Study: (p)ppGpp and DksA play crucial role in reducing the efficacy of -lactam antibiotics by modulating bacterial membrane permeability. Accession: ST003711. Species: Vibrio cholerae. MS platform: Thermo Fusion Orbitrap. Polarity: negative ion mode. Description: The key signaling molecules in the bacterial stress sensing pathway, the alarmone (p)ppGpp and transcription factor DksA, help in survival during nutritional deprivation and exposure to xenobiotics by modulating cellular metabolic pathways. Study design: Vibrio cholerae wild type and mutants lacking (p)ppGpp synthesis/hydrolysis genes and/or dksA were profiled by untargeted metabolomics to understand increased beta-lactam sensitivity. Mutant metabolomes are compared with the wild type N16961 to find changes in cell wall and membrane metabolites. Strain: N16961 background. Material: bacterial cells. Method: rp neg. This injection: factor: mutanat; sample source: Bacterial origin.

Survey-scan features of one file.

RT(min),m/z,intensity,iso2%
0.05,190.9284,3.1e6,1
0.05,146.9385,2.2e6,-
0.05,336.8589,1.3e6,-
0.05,224.9088,5.6e5,-
0.05,207.9186,4.7e5,-
0.05,241.8991,3.7e5,-
0.05,102.9486,3.1e5,-
0.05,307.8562,2.6e5,-
0.05,386.8413,2.0e5,-
0.05,188.9331,1.9e5,-
0.05,163.9287,1.6e5,-
0.05,352.8536,1.5e5,-
0.05,144.9432,1.3e5,-
0.05,340.8358,1.3e5,-
0.05,338.8589,1.1e5,-
0.05,189.9315,1.1e5,-
0.05,123.9463,1.1e5,-
0.05,180.9189,1.0e5,-
0.05,182.8967,8.7e4,-
0.05,103.9201,8.4e4,-
0.05,321.8723,7.9e4,-
0.05,420.8413,7.7e4,-
0.05,191.9289,6.9e4,-
0.05,349.8672,6.3e4,-
0.05,145.9416,6.2e4,-
0.05,297.8273,5.9e4,-
0.05,147.9390,5.1e4,-
0.05,104.9279,3.5e4,-
0.08,472.8337,4.2e4,-
0.14,153.8998,5.1e4,-
0.17,103.9201,3.5e4,-
0.23,123.9463,3.8e4,-
0.29,93.0077,4.8e4,-
0.35,132.8677,1.3e5,-
0.38,146.9233,9.0e4,-
0.38,134.8659,4.8e4,-
0.38,136.8630,3.4e4,-
0.41,134.8647,7.3e4,-
0.44,243.8995,9.7e4,-
0.44,226.9093,4.1e4,-
